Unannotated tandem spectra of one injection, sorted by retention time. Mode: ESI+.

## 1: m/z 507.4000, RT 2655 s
225.031	64
253.119	62
259.235	32
267.216	23
301.308	26
305.335	26
311.260	25
334.413	28
335.404	43
345.269	27
357.269	123
363.659	24
377.290	24
384.050	23
385.050	29
387.319	74
407.407	68
416.357	21
419.497	23
422.270	25
423.093	28
425.107	25
445.244	72
447.487	207
448.422	96
449.361	93
453.343	28
461.421	45
462.809	52
464.817	41
471.434	102
472.380	22
477.484	48
489.491	999
490.461	132
499.159	73

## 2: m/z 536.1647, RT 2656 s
147.065	25
149.044	491
167.055	147
221.083	98
223.063	98
225.042	36
239.094	62
281.050	585
299.061	999
326.964	43
341.017	86
344.975	202
355.069	25
359.027	161
415.035	437
503.105	27

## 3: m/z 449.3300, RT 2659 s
83.065	69
86.118	74
99.124	101
141.138	901
142.107	576
143.114	177
149.118	80
168.052	57
253.086	51
265.206	50
279.215	58
289.194	297
290.221	611
291.153	501
295.186	36
307.185	253
308.167	999
309.190	947
335.356	60
349.363	55
351.351	46
355.398	67
361.365	64
363.289	39
365.201	39
375.359	71
389.409	106
391.393	109
405.371	80
407.496	87
413.354	94
421.426	92
431.499	658
432.389	238
433.285	251
440.284	59

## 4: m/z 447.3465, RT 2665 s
83.075	31
85.080	189
99.080	151
141.065	676
148.987	60
166.982	54
289.052	708
306.355	31
307.228	999
431.074	40

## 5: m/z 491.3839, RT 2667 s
123.042	53
151.081	38
209.261	33
211.200	43
229.233	42
269.311	58
271.315	65
307.225	44
310.218	68
314.270	41
316.322	45
341.085	43
351.229	56
371.250	74
373.379	133
376.099	43
385.712	90
386.325	53
397.411	80
399.264	47
403.211	151
406.246	130
415.446	50
416.777	61
429.143	65
431.423	292
432.382	43
434.356	58
447.377	78
448.055	39
455.416	154
456.368	34
459.304	51
473.467	999
474.507	214
483.155	217

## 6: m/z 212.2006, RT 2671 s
100.006	590
112.122	49
122.065	78
123.150	116
124.131	100
126.098	151
128.151	44
140.186	226
142.124	28
147.866	24
150.136	196
152.103	619
154.175	262
157.081	83
166.183	73
170.106	149
177.191	46
180.079	23
184.218	203
194.163	999
195.221	669

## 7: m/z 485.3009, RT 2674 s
209.158	110
253.255	84
255.157	73
285.259	125
291.361	77
293.222	80
310.331	64
313.264	75
331.154	72
339.205	82
341.359	121
353.223	176
355.205	153
357.182	104
367.344	79
383.224	79
395.380	69
397.317	156
401.213	180
403.317	65
409.303	94
411.462	202
422.255	76
423.340	152
425.359	706
426.517	132
427.359	360
429.270	81
441.301	118
449.434	180
450.447	88
466.447	228
467.437	999
468.489	617
477.074	86
477.929	96

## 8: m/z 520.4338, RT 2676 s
123.044	55
153.165	31
220.229	39
299.136	27
301.875	32
305.232	28
329.283	26
330.289	37
360.048	25
371.263	101
372.225	48
389.454	34
391.311	35
402.168	27
434.070	30
435.185	73
435.914	30
443.356	71
444.483	40
445.409	46
447.497	148
448.550	38
449.205	29
451.346	40
458.562	30
459.863	27
460.534	102
462.460	63
463.437	86
467.556	33
478.457	50
485.206	131
502.498	531
503.379	999
504.199	92
507.735	24

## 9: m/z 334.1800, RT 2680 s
97.133	157
99.054	160
101.085	327
109.043	286
111.039	85
115.117	89
123.054	139
127.035	71
129.098	76
131.128	144
139.156	83
149.069	126
151.114	76
153.045	93
169.202	150
170.116	82
171.133	169
173.165	70
189.106	72
204.190	123
205.076	84
229.108	68
231.052	62
249.142	269
257.146	126
263.280	75
271.268	102
273.195	102
274.222	100
277.187	131
290.159	77
292.224	100
298.215	209
299.266	357
316.219	999
317.235	480

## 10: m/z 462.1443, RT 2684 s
377.175	23
402.281	31
443.379	46
444.382	123
445.179	999

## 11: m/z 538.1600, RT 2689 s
149.044	743
150.043	85
151.041	202
167.055	254
168.054	29
169.051	58
221.083	122
222.084	33
223.065	107
224.064	26
225.056	44
239.094	74
241.091	40
281.050	468
282.050	227
283.047	521
299.061	840
300.061	375
301.058	999
328.963	50
341.019	36
343.014	102
344.976	106
345.975	66
346.973	252
355.067	25
357.065	34
359.028	85
360.028	55
361.025	249
415.035	123
416.035	125
417.033	745
419.852	31
478.866	26
505.104	71

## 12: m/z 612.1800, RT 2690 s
149.044	258
151.041	49
167.055	82
221.083	307
222.083	76
223.080	115
225.042	30
239.094	200
240.095	51
241.091	76
266.997	22
268.994	22
281.051	89
282.051	58
283.048	84
285.009	249
286.009	104
287.005	192
299.061	197
300.060	83
301.058	143
344.977	25
346.973	49
355.069	659
356.069	404
357.066	999
400.980	31
401.983	39
402.982	132
415.033	35
416.033	27
417.033	123
418.996	42
419.996	38
420.992	102
491.051	44

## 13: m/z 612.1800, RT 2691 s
221.029	48
223.044	29
281.039	55
282.045	27
283.038	39
355.064	618
356.080	345
357.063	999
358.039	25
371.190	35
373.197	50
579.123	104
593.539	25
594.612	73
595.528	118

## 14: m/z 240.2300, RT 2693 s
100.086	324
136.072	49
143.143	44
155.151	55
164.203	155
179.229	22
180.186	109
181.160	999
182.159	49
195.169	20
196.215	20
222.230	179
223.233	113

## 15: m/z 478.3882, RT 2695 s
123.114	40
180.168	65
286.120	45
294.147	42
348.302	68
358.253	59
376.314	52
377.369	49
378.234	42
390.196	65
391.352	50
393.145	112
394.087	59
401.086	54
416.347	62
418.656	88
420.294	191
421.193	83
422.781	61
425.185	44
433.394	793
434.384	112
435.258	72
437.268	73
441.772	44
442.690	120
443.391	163
446.473	67
447.426	89
448.390	51
450.774	41
459.659	59
460.434	999
461.317	587
469.932	48
478.384	524

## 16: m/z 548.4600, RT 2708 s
204.106	64
210.173	59
227.271	74
312.262	54
343.236	99
345.204	141
363.216	75
371.335	64
375.294	68
387.404	97
408.361	62
413.347	82
417.371	72
449.305	62
459.192	58
461.496	219
463.137	90
471.470	132
472.478	76
475.334	70
487.437	75
488.485	293
489.419	303
490.368	119
505.225	81
507.474	78
512.393	163
513.612	302
515.389	70
516.450	98
529.075	73
530.649	999
531.559	967
532.325	139
540.197	352
544.033	54

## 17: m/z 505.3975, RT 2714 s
151.162	108
161.160	90
169.960	94
220.965	58
268.268	62
277.195	56
281.352	219
282.296	220
283.216	153
295.308	79
297.278	103
299.284	72
311.354	80
323.837	57
343.369	88
355.146	226
356.288	107
371.289	58
377.465	60
389.260	54
401.270	55
405.444	62
407.456	178
415.692	99
420.180	80
428.478	184
433.459	55
445.439	120
447.424	65
463.454	50
470.277	50
476.491	78
487.510	999
488.724	124
497.060	214
497.707	160

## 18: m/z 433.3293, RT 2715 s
98.984	999
149.023	223
208.952	127
210.949	172

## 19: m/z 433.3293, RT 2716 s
99.123	102
127.114	325
141.051	526
148.962	343
209.012	42
210.927	48
275.090	999
289.122	963
293.163	148
307.240	186
319.069	45
320.918	508
321.909	66
322.910	295
345.322	25
373.276	34
375.307	39
401.427	21
415.322	144
416.414	133

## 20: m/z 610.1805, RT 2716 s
149.044	170
167.055	49
221.083	248
225.042	22
239.094	161
266.998	31
281.050	122
285.009	289
299.061	221
344.975	51
355.069	999
373.078	21
400.983	114
415.035	97
418.994	78
489.054	21

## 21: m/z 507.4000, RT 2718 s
180.984	26
219.203	35
225.070	88
253.134	41
275.217	22
283.038	44
285.156	31
295.315	24
307.254	54
345.377	31
351.299	28
357.180	68
358.306	21
377.317	31
385.246	24
389.352	42
405.235	36
415.000	57
417.295	26
419.405	50
420.423	27
425.163	36
433.410	74
445.376	33
446.833	62
447.509	129
448.447	461
449.429	92
461.540	84
463.521	31
471.519	106
477.419	45
489.470	999
490.381	102
495.519	29
498.940	64

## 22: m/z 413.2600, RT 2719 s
115.121	50
125.014	55
129.019	86
169.075	50
189.234	112
223.204	51
238.923	119
251.281	54
255.269	318
267.232	76
269.203	376
273.343	84
283.191	54
285.266	59
293.354	67
295.159	90
301.273	766
302.229	165
305.222	54
310.207	45
313.193	93
329.189	127
352.777	111
353.382	315
355.287	150
367.425	87
371.292	70
377.344	107
378.443	160
384.440	49
394.282	231
395.321	999
396.219	293
396.972	73
398.805	86
405.046	96

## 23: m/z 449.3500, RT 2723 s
86.066	111
99.097	193
141.152	875
142.143	635
143.131	142
149.045	27
289.124	318
290.226	999
291.206	900
307.295	126
308.270	329
309.254	514
389.293	41
391.243	32
413.472	22
431.349	229
432.213	36
433.287	32

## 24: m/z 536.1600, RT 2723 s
147.065	21
149.044	490
167.055	159
221.084	102
223.063	98
225.042	35
239.094	61
281.050	565
299.061	999
326.964	39
341.017	79
344.975	199
355.070	21
359.028	154
415.035	437
503.107	25

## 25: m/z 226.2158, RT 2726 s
100.129	192
122.122	70
123.162	37
124.094	34
126.124	29
128.120	27
136.156	50
138.077	37
141.160	182
150.134	388
166.185	552
167.161	999
168.138	109
168.883	35
180.131	52
198.220	24
208.199	316
209.237	157

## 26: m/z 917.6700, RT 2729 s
469.401	769
470.359	999
471.335	604
472.133	35
509.517	22
513.472	25
517.434	34
565.481	21
569.774	22
590.198	35
591.370	21
592.417	20
635.479	27
671.599	21
703.470	23
709.734	22
731.628	34
756.152	84
768.245	37
784.598	22
808.176	29
817.472	29
829.845	27
830.835	24
831.736	118
832.805	72
857.604	97
858.370	27
859.727	24
881.666	27
882.728	24
889.911	41
899.508	60
900.681	132

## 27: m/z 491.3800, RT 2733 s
175.174	58
265.238	48
271.255	51
307.283	75
329.253	51
337.296	63
341.235	113
347.164	53
352.811	47
357.405	47
371.259	145
377.449	78
379.293	64
391.227	87
401.309	108
403.251	159
406.265	141
415.379	76
417.349	71
419.399	63
431.340	342
432.131	97
433.457	107
434.455	43
435.219	41
445.364	47
447.384	96
448.405	46
455.469	109
457.325	68
463.178	41
473.531	999
474.385	329
475.283	49
482.758	341
483.726	121

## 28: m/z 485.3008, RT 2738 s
195.164	55
225.155	69
238.147	54
253.222	86
267.222	115
279.303	74
281.308	62
293.282	113
297.191	126
311.269	73
324.293	57
325.296	62
339.284	55
353.180	98
355.390	102
359.325	69
371.412	77
383.226	56
397.417	123
398.448	58
400.484	72
409.347	58
423.172	85
425.110	506
426.146	60
427.261	176
439.287	64
441.295	61
442.350	68
449.490	84
450.357	69
455.542	71
466.498	215
467.400	999
468.423	248
477.545	96

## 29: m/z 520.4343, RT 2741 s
165.124	24
177.159	23
280.944	30
281.914	33
315.316	28
321.269	28
333.283	30
346.289	35
347.153	49
350.334	25
371.281	46
387.305	38
390.359	46
404.168	25
415.274	56
419.195	30
420.412	51
421.171	32
435.176	87
444.675	30
447.388	290
448.512	31
457.406	63
459.770	86
460.547	43
461.515	40
462.351	115
467.432	27
474.463	69
475.468	44
476.401	40
485.361	96
502.399	488
503.353	999
504.313	91
511.519	39

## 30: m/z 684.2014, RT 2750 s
149.044	436
167.055	125
207.031	25
221.083	317
223.062	68
225.042	360
227.022	24
239.094	223
266.998	38
281.051	123
285.009	364
299.061	215
324.986	62
341.017	463
342.995	43
344.977	23
355.069	289
359.027	999
400.983	134
418.994	94
429.087	54
474.999	30
552.606	76

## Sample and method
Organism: Homo sapiens
Mass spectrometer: LTQ Orbitrap Velos
Run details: method: lipidomics LC-MS/MS, HSST3 column, positive mode; treatment: icMERS-CoV infection; material: primary lung fibroblasts; time: 36 h
Title: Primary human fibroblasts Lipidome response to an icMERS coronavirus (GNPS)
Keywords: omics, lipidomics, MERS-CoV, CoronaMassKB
